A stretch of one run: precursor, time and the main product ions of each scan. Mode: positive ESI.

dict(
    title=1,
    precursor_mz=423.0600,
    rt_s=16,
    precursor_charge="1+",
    ions=[(80.948, 0.246), (165.001, 0.041), (177.001, 0.035), (185.042, 0.173), (203.053, 0.349), (204.057, 0.023), (365.106, 1.000), (366.109, 0.161)]
)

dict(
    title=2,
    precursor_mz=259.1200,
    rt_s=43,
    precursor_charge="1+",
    ions=[(59.050, 0.571), (71.049, 0.455), (81.070, 0.535), (83.049, 0.866), (95.049, 0.954), (97.065, 0.775), (99.044, 0.937), (101.060, 0.622), (109.065, 0.657), (111.044, 0.628), (117.055, 1.000), (121.065, 0.455), (123.081, 0.605), (125.060, 0.910), (141.091, 0.602), (155.118, 0.695), (163.075, 0.476), (181.049, 0.446), (187.028, 0.653), (201.043, 0.581), (219.055, 0.511), (223.061, 0.655)]
)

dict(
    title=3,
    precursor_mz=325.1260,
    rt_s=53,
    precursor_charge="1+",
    ions=[(70.065, 0.027), (71.050, 0.018), (81.070, 0.021), (85.065, 0.018), (95.049, 0.023), (97.029, 0.027), (107.085, 0.014), (109.065, 0.016), (123.080, 0.023), (125.060, 0.016), (125.096, 0.020), (171.086, 0.022), (199.064, 0.017), (212.091, 0.020), (218.079, 0.016), (265.105, 0.032), (275.274, 0.018), (304.775, 0.015), (307.116, 0.028), (325.126, 1.000)]
)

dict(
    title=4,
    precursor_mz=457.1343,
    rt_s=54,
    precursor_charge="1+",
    ions=[(140.068, 1.000), (161.060, 0.068), (167.071, 0.046), (183.100, 0.067), (191.071, 0.052), (193.086, 0.040), (199.065, 0.231), (203.071, 0.167), (217.075, 0.406), (221.081, 0.143), (225.110, 0.209), (227.059, 0.065), (245.070, 0.540), (246.072, 0.061), (257.033, 0.064), (263.079, 0.050), (297.038, 0.245), (297.131, 0.045), (315.045, 0.038), (363.111, 0.061), (381.122, 0.213), (382.127, 0.057)]
)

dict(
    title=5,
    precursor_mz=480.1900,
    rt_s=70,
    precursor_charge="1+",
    ions=[(123.044, 0.036), (139.038, 0.027), (140.068, 0.021), (147.045, 0.026), (151.039, 0.193), (163.039, 0.025), (181.050, 0.035), (193.050, 0.031), (225.110, 0.025), (237.074, 0.076), (253.105, 0.028), (295.116, 0.032), (303.086, 1.000), (304.090, 0.224), (436.743, 0.020)]
)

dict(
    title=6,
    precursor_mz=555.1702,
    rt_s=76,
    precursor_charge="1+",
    ions=[(60.079, 0.025), (139.039, 0.035), (140.069, 0.043), (154.957, 0.034), (185.042, 0.443), (195.063, 0.153), (221.042, 0.156), (283.151, 0.054), (295.115, 0.067), (299.146, 0.064), (383.095, 1.000), (384.099, 0.195), (469.206, 0.033), (521.224, 0.033)]
)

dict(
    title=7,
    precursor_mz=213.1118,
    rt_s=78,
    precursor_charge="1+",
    ions=[(70.065, 0.069), (95.049, 0.053), (107.086, 0.227), (109.065, 0.121), (111.080, 0.075), (121.101, 0.069), (123.081, 0.097), (125.060, 0.061), (131.086, 0.098), (133.101, 0.057), (135.080, 0.110), (141.055, 0.056), (149.096, 0.198), (151.076, 0.257), (153.091, 0.312), (167.034, 0.137), (169.086, 0.475), (177.091, 0.199), (195.065, 0.072), (195.102, 0.477), (196.105, 0.056), (213.110, 1.000)]
)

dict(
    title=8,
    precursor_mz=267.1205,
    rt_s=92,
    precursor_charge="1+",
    ions=[(70.065, 0.033), (87.044, 0.073), (89.060, 0.048), (95.049, 0.035), (99.044, 0.057), (107.086, 0.027), (109.065, 0.068), (121.065, 0.035), (123.081, 0.035), (125.060, 0.030), (145.102, 0.027), (161.097, 0.029), (167.070, 0.027), (170.058, 0.036), (173.096, 0.058), (180.102, 0.040), (182.118, 0.073), (209.117, 0.027), (221.082, 0.026), (249.111, 0.065), (249.147, 0.027), (267.120, 1.000)]
)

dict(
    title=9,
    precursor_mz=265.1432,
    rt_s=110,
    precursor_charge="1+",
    ions=[(83.086, 0.142), (93.070, 0.112), (95.049, 0.138), (99.044, 0.243), (109.065, 0.127), (111.081, 0.143), (119.086, 0.103), (121.065, 0.091), (121.101, 0.108), (123.081, 0.110), (135.081, 0.095), (145.101, 0.110), (159.117, 0.091), (175.097, 0.203), (187.112, 0.118), (189.091, 0.100), (191.070, 0.092), (205.122, 0.122), (213.112, 0.216), (231.123, 0.205), (247.133, 0.130), (265.142, 1.000)]
)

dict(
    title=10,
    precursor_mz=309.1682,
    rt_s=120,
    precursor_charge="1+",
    ions=[(71.049, 0.181), (85.029, 0.275), (93.070, 0.155), (95.049, 0.175), (95.086, 0.164), (99.044, 0.287), (107.086, 0.156), (109.065, 0.238), (109.101, 0.234), (111.080, 0.136), (123.080, 0.232), (125.060, 0.214), (125.096, 0.165), (135.081, 0.145), (137.096, 0.146), (149.096, 0.138), (151.076, 0.142), (155.107, 0.185), (163.112, 0.149), (173.117, 0.264), (291.158, 0.211), (309.167, 1.000)]
)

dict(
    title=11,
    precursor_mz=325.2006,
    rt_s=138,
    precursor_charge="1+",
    ions=[(71.049, 0.096), (85.065, 0.081), (93.070, 0.099), (95.049, 0.129), (95.086, 0.102), (97.065, 0.095), (99.044, 0.223), (107.086, 0.115), (109.065, 0.138), (111.080, 0.100), (123.080, 0.153), (125.096, 0.104), (135.080, 0.101), (137.096, 0.083), (149.096, 0.092), (151.076, 0.081), (153.091, 0.087), (165.091, 0.086), (289.142, 0.080), (289.178, 0.084), (307.152, 0.093), (325.198, 1.000)]
)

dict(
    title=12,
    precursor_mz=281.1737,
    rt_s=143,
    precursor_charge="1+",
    ions=[(71.049, 0.202), (81.070, 0.231), (93.070, 0.242), (95.049, 0.192), (95.086, 0.364), (99.044, 0.295), (107.086, 0.266), (109.065, 0.239), (109.101, 0.213), (111.080, 0.188), (119.086, 0.197), (123.080, 0.223), (125.060, 0.285), (133.101, 0.219), (135.080, 0.219), (137.096, 0.218), (151.112, 0.178), (165.091, 0.239), (245.154, 0.260), (249.111, 0.470), (263.164, 0.355), (281.172, 1.000)]
)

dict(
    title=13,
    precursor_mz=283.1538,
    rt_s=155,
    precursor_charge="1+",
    ions=[(71.049, 0.506), (81.070, 0.454), (85.065, 0.395), (93.070, 0.778), (95.049, 0.417), (95.086, 0.511), (97.065, 0.473), (99.044, 0.951), (107.086, 0.510), (109.065, 0.614), (109.101, 0.391), (111.080, 0.379), (123.080, 0.583), (125.096, 0.377), (127.112, 0.492), (133.101, 0.518), (137.096, 0.571), (151.112, 0.449), (205.123, 0.385), (247.133, 0.752), (265.143, 1.000), (283.151, 0.982)]
)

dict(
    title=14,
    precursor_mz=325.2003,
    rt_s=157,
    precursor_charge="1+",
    ions=[(71.049, 0.520), (81.070, 0.387), (93.070, 0.444), (95.049, 0.409), (95.086, 0.559), (99.044, 0.680), (101.060, 0.497), (107.086, 0.504), (109.065, 0.600), (113.060, 0.783), (119.086, 0.348), (123.081, 0.673), (125.096, 0.434), (135.081, 0.380), (137.096, 0.359), (149.096, 0.354), (161.096, 0.343), (165.091, 0.449), (183.102, 0.867), (289.179, 0.516), (307.189, 0.507), (325.198, 1.000)]
)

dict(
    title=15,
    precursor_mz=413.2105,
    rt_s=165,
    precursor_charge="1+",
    ions=[(71.049, 0.083), (93.070, 0.109), (95.049, 0.117), (95.086, 0.104), (99.044, 0.166), (107.086, 0.128), (109.065, 0.096), (109.101, 0.075), (111.080, 0.080), (123.081, 0.109), (125.060, 0.076), (125.096, 0.165), (127.075, 0.091), (127.112, 0.111), (135.081, 0.081), (143.107, 0.078), (149.096, 0.093), (153.091, 0.099), (155.107, 0.091), (183.102, 0.078), (209.117, 0.151), (413.215, 1.000)]
)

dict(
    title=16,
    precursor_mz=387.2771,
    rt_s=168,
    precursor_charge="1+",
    ions=[(67.055, 0.448), (81.070, 0.771), (93.070, 0.695), (95.086, 0.679), (99.044, 0.913), (107.086, 0.795), (109.101, 0.637), (111.080, 0.595), (121.101, 0.495), (123.080, 0.523), (125.096, 0.940), (147.117, 0.438), (149.096, 0.471), (151.112, 0.486), (163.112, 0.472), (165.128, 0.444), (167.107, 0.600), (183.102, 0.449), (209.117, 0.517), (277.216, 0.634), (293.174, 0.575), (351.217, 1.000)]
)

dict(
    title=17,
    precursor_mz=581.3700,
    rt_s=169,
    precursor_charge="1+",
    ions=[(81.070, 0.062), (93.070, 0.066), (95.049, 0.075), (95.085, 0.060), (97.065, 0.049), (97.101, 0.051), (99.044, 0.067), (107.086, 0.064), (109.065, 0.089), (109.101, 0.056), (121.101, 0.061), (123.081, 0.064), (125.096, 0.101), (149.060, 0.056), (163.112, 0.054), (227.127, 0.083), (245.138, 0.053), (267.158, 0.059), (353.102, 0.081), (381.228, 0.054), (465.284, 0.138), (581.369, 1.000)]
)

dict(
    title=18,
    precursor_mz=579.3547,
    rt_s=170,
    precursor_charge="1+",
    ions=[(59.050, 0.075), (81.070, 0.091), (83.049, 0.071), (85.065, 0.063), (93.070, 0.085), (95.049, 0.108), (95.086, 0.067), (99.044, 0.094), (107.086, 0.116), (109.065, 0.099), (109.101, 0.071), (111.080, 0.070), (123.081, 0.099), (125.060, 0.063), (125.096, 0.150), (133.101, 0.063), (149.096, 0.068), (151.075, 0.070), (167.070, 0.062), (227.127, 0.110), (463.268, 0.074), (579.354, 1.000)]
)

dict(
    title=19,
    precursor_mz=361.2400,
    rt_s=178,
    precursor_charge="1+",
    ions=[(71.086, 0.501), (81.070, 0.683), (93.070, 0.752), (95.086, 0.834), (99.044, 0.486), (99.080, 0.662), (107.086, 0.738), (109.101, 0.741), (111.080, 0.474), (119.086, 0.473), (121.101, 0.593), (123.080, 0.837), (125.096, 0.893), (135.080, 0.426), (137.096, 0.560), (149.096, 0.480), (153.091, 0.534), (155.107, 0.745), (163.075, 0.657), (209.117, 1.000), (291.195, 0.735), (309.205, 0.515)]
)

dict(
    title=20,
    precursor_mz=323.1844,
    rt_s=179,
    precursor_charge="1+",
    ions=[(71.049, 0.439), (81.070, 0.396), (85.065, 0.395), (93.070, 0.525), (95.049, 0.376), (95.086, 0.442), (99.044, 0.776), (99.080, 0.405), (107.086, 0.446), (109.065, 0.534), (109.101, 0.332), (119.086, 0.323), (123.081, 0.537), (125.096, 0.445), (133.101, 0.357), (135.080, 0.531), (149.096, 0.404), (153.091, 0.568), (167.071, 0.628), (287.164, 0.417), (305.174, 0.522), (323.183, 1.000)]
)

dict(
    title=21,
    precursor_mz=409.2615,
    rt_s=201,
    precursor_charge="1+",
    ions=[(71.049, 0.135), (81.070, 0.217), (93.070, 0.177), (95.049, 0.126), (95.086, 0.227), (99.044, 0.231), (99.081, 0.132), (107.086, 0.196), (109.065, 0.173), (109.101, 0.139), (111.081, 0.137), (119.086, 0.128), (121.101, 0.132), (123.081, 0.159), (125.096, 0.265), (127.112, 0.170), (133.101, 0.127), (137.096, 0.122), (149.096, 0.141), (153.091, 0.127), (155.107, 0.131), (409.260, 1.000)]
)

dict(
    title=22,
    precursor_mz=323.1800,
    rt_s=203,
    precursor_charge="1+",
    ions=[(71.049, 0.305), (71.086, 0.547), (81.070, 0.412), (93.070, 0.409), (95.049, 0.298), (95.086, 0.385), (99.044, 0.303), (99.081, 0.600), (107.086, 0.391), (109.065, 0.395), (109.101, 0.333), (119.086, 0.324), (123.081, 0.358), (125.096, 0.335), (135.080, 0.449), (149.096, 0.283), (153.091, 0.455), (165.090, 0.453), (221.081, 0.383), (305.174, 0.419), (305.210, 0.292), (323.183, 1.000)]
)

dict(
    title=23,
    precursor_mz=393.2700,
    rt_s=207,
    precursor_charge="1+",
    ions=[(71.049, 0.550), (71.086, 0.705), (81.070, 0.446), (85.065, 0.458), (93.070, 0.569), (95.086, 0.646), (99.044, 0.966), (99.080, 0.939), (107.086, 0.721), (109.065, 0.655), (109.101, 0.511), (119.085, 0.395), (121.101, 0.458), (123.080, 0.706), (125.096, 1.000), (127.112, 0.518), (135.081, 0.410), (149.096, 0.476), (163.112, 0.577), (173.117, 0.482), (205.122, 0.677), (223.133, 0.478)]
)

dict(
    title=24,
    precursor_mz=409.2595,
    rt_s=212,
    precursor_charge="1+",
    ions=[(69.070, 0.237), (71.049, 0.210), (81.070, 0.234), (89.060, 0.422), (93.070, 0.187), (95.086, 0.276), (97.101, 0.192), (99.044, 0.343), (99.080, 0.210), (107.086, 0.270), (109.065, 0.209), (109.101, 0.250), (123.080, 0.249), (125.096, 0.260), (127.112, 0.232), (133.086, 0.214), (149.096, 0.177), (155.107, 0.168), (165.091, 0.189), (195.123, 0.328), (375.311, 0.169), (409.259, 1.000)]
)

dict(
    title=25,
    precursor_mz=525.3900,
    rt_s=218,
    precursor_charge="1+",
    ions=[(71.049, 0.662), (81.070, 0.547), (93.070, 0.605), (95.086, 0.684), (99.044, 0.745), (101.060, 0.546), (107.086, 0.940), (109.065, 0.474), (109.101, 0.676), (121.101, 0.548), (123.081, 0.547), (125.096, 0.981), (127.075, 0.444), (127.112, 1.000), (133.101, 0.556), (135.080, 0.461), (143.107, 0.643), (147.117, 0.484), (149.096, 0.466), (153.091, 0.579), (155.107, 0.682), (163.112, 0.478)]
)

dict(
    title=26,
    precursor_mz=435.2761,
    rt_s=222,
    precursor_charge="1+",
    ions=[(81.070, 0.115), (85.065, 0.069), (89.060, 0.065), (93.070, 0.098), (95.049, 0.070), (95.086, 0.139), (97.065, 0.075), (99.044, 0.099), (99.080, 0.076), (107.086, 0.126), (109.065, 0.094), (109.101, 0.119), (111.080, 0.088), (119.086, 0.074), (121.101, 0.090), (123.080, 0.112), (125.096, 0.131), (127.112, 0.061), (133.101, 0.061), (135.081, 0.064), (149.096, 0.075), (435.277, 1.000)]
)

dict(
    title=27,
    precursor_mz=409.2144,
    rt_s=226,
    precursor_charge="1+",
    ions=[(81.070, 0.105), (93.070, 0.075), (95.086, 0.111), (99.044, 0.109), (99.080, 0.074), (100.076, 0.066), (107.086, 0.106), (109.065, 0.104), (109.101, 0.096), (121.101, 0.067), (123.080, 0.079), (125.096, 0.098), (127.075, 0.091), (127.112, 0.088), (135.080, 0.098), (156.139, 0.079), (163.112, 0.068), (181.122, 0.075), (197.190, 0.100), (205.123, 0.080), (209.078, 0.081), (409.218, 1.000)]
)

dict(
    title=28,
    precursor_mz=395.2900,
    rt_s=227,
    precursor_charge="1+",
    ions=[(71.049, 0.510), (71.086, 0.469), (81.070, 0.625), (85.065, 0.548), (93.070, 0.822), (95.049, 0.525), (95.086, 0.806), (99.044, 0.692), (99.080, 0.737), (107.086, 0.990), (109.065, 0.555), (109.101, 0.762), (119.086, 0.597), (121.101, 0.624), (123.080, 0.616), (125.096, 1.000), (127.075, 0.553), (127.112, 0.677), (133.101, 0.613), (135.081, 0.500), (155.107, 0.549), (163.112, 0.483)]
)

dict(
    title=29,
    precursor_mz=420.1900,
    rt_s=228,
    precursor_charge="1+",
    ions=[(57.070, 0.051), (105.034, 0.077), (123.008, 0.079), (127.112, 0.025), (141.018, 0.289), (142.022, 0.028), (149.060, 1.000), (150.063, 0.091), (159.029, 0.203), (169.013, 0.194), (170.016, 0.021), (187.024, 0.395), (188.027, 0.047), (201.148, 0.025), (215.019, 0.140), (243.086, 0.033), (271.081, 0.039), (385.260, 0.024)]
)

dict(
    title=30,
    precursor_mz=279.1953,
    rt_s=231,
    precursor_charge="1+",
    ions=[(57.070, 0.581), (67.055, 0.330), (69.070, 0.336), (71.086, 0.427), (81.070, 0.772), (93.070, 0.480), (95.086, 0.684), (99.081, 0.500), (107.086, 0.421), (109.065, 0.898), (109.101, 0.452), (119.086, 0.309), (121.101, 0.388), (127.075, 0.474), (127.112, 0.389), (133.101, 0.301), (135.117, 0.295), (149.096, 0.324), (175.112, 0.327), (193.123, 0.400), (261.185, 0.277), (279.194, 1.000)]
)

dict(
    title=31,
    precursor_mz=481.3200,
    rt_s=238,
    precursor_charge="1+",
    ions=[(81.070, 0.180), (93.070, 0.203), (95.086, 0.269), (99.044, 0.224), (99.081, 0.153), (107.086, 0.271), (109.065, 0.160), (109.101, 0.181), (119.085, 0.154), (121.101, 0.205), (123.080, 0.161), (125.096, 0.267), (127.112, 0.217), (133.101, 0.179), (147.117, 0.167), (149.096, 0.164), (151.112, 0.140), (153.091, 0.161), (155.107, 0.154), (165.091, 0.169), (183.101, 0.191), (481.317, 1.000)]
)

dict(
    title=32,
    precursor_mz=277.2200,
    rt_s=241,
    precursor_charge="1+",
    ions=[(67.055, 0.494), (69.070, 0.626), (71.086, 0.572), (79.054, 0.419), (81.070, 0.904), (85.065, 0.437), (93.070, 0.876), (95.049, 0.474), (95.085, 0.730), (99.081, 0.460), (105.070, 0.567), (107.085, 0.913), (109.101, 0.529), (119.086, 0.427), (121.101, 0.570), (131.086, 0.397), (133.102, 0.603), (135.117, 0.573), (147.117, 0.513), (149.096, 0.454), (172.096, 0.599), (277.216, 1.000)]
)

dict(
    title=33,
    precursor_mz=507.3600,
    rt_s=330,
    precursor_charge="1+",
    ions=[(53.034, 0.035), (53.944, 0.045), (57.070, 0.054), (71.086, 0.059), (81.070, 0.095), (87.044, 0.049), (89.060, 0.065), (95.086, 0.059), (96.016, 0.044), (105.101, 0.048), (125.096, 0.056), (195.099, 0.107), (216.896, 0.050), (263.899, 0.050), (507.365, 1.000)]
)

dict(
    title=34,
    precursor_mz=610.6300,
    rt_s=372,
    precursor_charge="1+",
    ions=[(51.914, 0.054), (59.050, 0.275), (89.905, 0.063), (141.007, 0.067), (169.086, 0.069), (281.295, 0.479), (282.278, 1.000), (283.283, 0.121), (299.304, 0.096), (309.326, 0.304), (310.309, 0.778), (311.312, 0.134), (313.823, 0.081), (327.336, 0.145), (493.569, 0.093), (515.482, 0.084), (565.568, 0.379), (566.570, 0.084), (583.132, 0.075)]
)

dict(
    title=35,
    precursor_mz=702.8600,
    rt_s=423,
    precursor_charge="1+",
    ions=[(56.085, 0.025), (59.050, 0.028), (90.977, 0.602), (158.964, 0.680), (226.952, 1.000), (294.940, 0.041), (362.927, 0.108)]
)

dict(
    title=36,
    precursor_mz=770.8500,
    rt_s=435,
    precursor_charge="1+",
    ions=[(90.977, 0.446), (158.964, 0.504), (209.063, 0.029), (226.952, 1.000), (362.927, 0.177), (729.747, 0.029)]
)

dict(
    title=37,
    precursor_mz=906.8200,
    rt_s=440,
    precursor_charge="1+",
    ions=[(90.977, 0.363), (109.916, 0.044), (114.129, 0.045), (145.845, 0.049), (154.015, 0.048), (155.199, 0.047), (158.964, 0.540), (185.986, 0.047), (199.133, 0.049), (217.020, 0.052), (226.952, 1.000), (362.926, 0.057), (430.916, 0.078), (455.931, 0.054), (500.125, 0.053), (599.930, 0.050), (602.824, 0.054), (641.026, 0.053), (645.371, 0.050)]
)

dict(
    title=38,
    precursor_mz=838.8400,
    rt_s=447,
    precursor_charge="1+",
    ions=[(59.050, 0.072), (90.976, 0.318), (158.964, 0.443), (162.842, 0.036), (220.913, 0.042), (226.930, 0.049), (226.952, 1.000), (283.210, 0.038), (362.926, 0.209), (430.915, 0.052), (606.480, 0.043), (641.392, 0.039)]
)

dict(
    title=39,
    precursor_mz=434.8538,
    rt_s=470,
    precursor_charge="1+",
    ions=[(57.048, 0.044), (78.880, 0.053), (90.977, 1.000), (102.091, 0.067), (220.935, 0.507), (224.879, 0.048), (248.901, 0.081), (288.922, 0.323), (291.919, 0.058)]
)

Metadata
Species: Homo sapiens
Instrument: Q Exactive
Time: day 7
Extract: ethanol-water (9:1)
Method: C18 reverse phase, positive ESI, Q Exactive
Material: oral cavity swab
Tags: SEED, untargeted metabolomics, fecal
Accession: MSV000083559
